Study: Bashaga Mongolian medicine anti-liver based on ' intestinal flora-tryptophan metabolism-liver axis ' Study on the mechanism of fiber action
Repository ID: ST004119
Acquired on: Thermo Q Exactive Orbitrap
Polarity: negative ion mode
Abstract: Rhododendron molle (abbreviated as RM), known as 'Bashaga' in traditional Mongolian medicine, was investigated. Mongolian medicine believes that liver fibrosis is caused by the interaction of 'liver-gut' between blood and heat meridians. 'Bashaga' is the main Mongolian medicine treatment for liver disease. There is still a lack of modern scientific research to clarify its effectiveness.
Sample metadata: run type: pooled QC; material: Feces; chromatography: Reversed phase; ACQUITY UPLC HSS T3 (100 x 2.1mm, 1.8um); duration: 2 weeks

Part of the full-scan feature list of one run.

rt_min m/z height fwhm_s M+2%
7.20 146.9648 2.3e6 9 -
7.20 168.8860 9.9e5 68 -
7.24 452.2782 1.3e8 9 4
7.24 905.5627 9.9e6 7 14
7.24 552.2031 6.6e6 9 8
7.24 134.8934 5.4e6 9 -
7.24 520.2654 3.1e6 11 3
7.24 349.2383 2.5e6 7 -
7.24 136.8904 1.7e6 9 -
7.24 537.2557 1.3e6 11 -
7.24 927.5448 1.2e6 7 -
7.24 255.2321 9.5e5 7 -
7.24 347.2227 8.8e5 9 -
7.24 180.9180 6.0e5 87 -
7.24 135.8935 5.8e5 9 -
7.31 311.2227 1.9e6 11 -
7.35 373.2052 1.3e6 17 5
7.38 467.2776 9.0e6 20 4
7.38 271.2278 9.0e5 11 -
7.42 540.3305 1.6e7 9 5
7.42 557.3205 1.3e6 9 -
7.42 478.2938 7.2e5 9 -
7.42 480.3092 6.2e5 9 -
7.49 309.2072 1.4e6 9 -
7.53 449.3272 5.9e5 11 -
7.57 295.2277 2.9e6 11 -
7.57 566.3461 8.4e5 9 -
7.64 478.2938 2.9e6 11 4
7.64 561.3276 5.7e5 9 -
7.67 455.3167 2.8e6 11 -
7.71 436.2831 5.0e6 9 -
7.75 523.3122 7.5e5 9 10
7.75 457.3330 6.5e5 11 -
7.82 566.3459 5.6e6 9 5
7.82 136.8905 8.6e5 37 -
7.82 583.3363 6.0e5 9 -
7.86 363.2541 2.2e6 9 -
7.86 233.1543 1.3e6 9 -
8.00 466.2936 4.2e6 9 5
8.04 297.2433 4.0e7 9 2
8.04 397.1681 2.7e6 11 5
8.04 313.2384 1.8e6 9 -
8.04 328.2492 1.2e6 9 -
8.04 365.2303 1.0e6 9 -
8.04 422.1083 8.8e5 9 57
8.07 462.2990 1.1e6 13 -
8.11 117.9274 5.8e5 48 -
8.15 496.2680 1.4e6 11 4
8.18 537.3276 1.4e6 15 -
8.22 243.8990 2.7e6 78 -
8.22 407.3165 1.2e6 9 -
8.22 245.8945 1.0e6 78 -
8.26 476.2781 1.1e6 13 4
8.29 564.3328 6.7e5 13 -
8.36 385.2748 6.0e5 7 -
8.40 457.3324 9.9e5 9 -
8.47 377.2696 5.1e6 9 -
8.47 537.3279 1.9e6 11 5
8.47 407.3165 1.2e6 11 -
8.47 375.2539 5.8e5 9 -
8.51 399.2536 7.2e5 11 -
8.55 279.2328 8.3e5 13 -
8.58 563.3433 1.6e6 9 -
8.62 144.9223 9.1e5 61 -
8.62 117.9274 7.7e5 26 -
8.62 342.2648 7.6e5 13 -
8.65 134.8935 9.5e6 11 -
8.65 135.8936 1.1e6 6 -
8.65 475.2154 1.1e6 6 -
8.65 560.1926 6.0e5 6 -
8.69 521.2204 6.9e5 9 24
8.76 269.2122 5.2e6 9 -
8.80 480.3094 4.3e6 9 -
8.80 441.3008 1.1e6 6 -
8.83 493.2935 4.1e6 28 5
8.83 563.3433 1.4e6 9 8
8.83 135.8936 1.4e6 9 -
8.83 439.2464 1.0e6 13 -
8.83 265.1478 8.3e5 13 -
8.87 299.2590 5.8e7 9 2
8.87 399.1840 1.4e7 9 4
8.87 367.2463 1.7e6 9 -
8.87 484.1617 1.6e6 9 -
8.87 424.1240 1.3e6 9 61
8.87 460.1008 1.1e6 9 87
8.87 117.9274 8.2e5 15 -
8.87 418.1585 7.8e5 9 34
8.87 382.1817 7.2e5 9 -
8.87 397.1893 6.9e5 9 -
8.90 134.8935 1.6e7 13 -
8.90 136.8905 5.4e6 13 -
8.90 132.8990 7.0e5 13 -
8.94 243.8990 4.1e6 32 -
8.94 604.1944 1.8e6 9 89
8.94 245.8945 1.7e6 19 1
8.94 568.2174 1.0e6 9 65
8.94 216.8801 6.8e5 9 -
8.94 137.8906 6.2e5 13 -
8.98 353.2121 9.2e5 6 -
8.98 403.2851 8.1e5 13 -
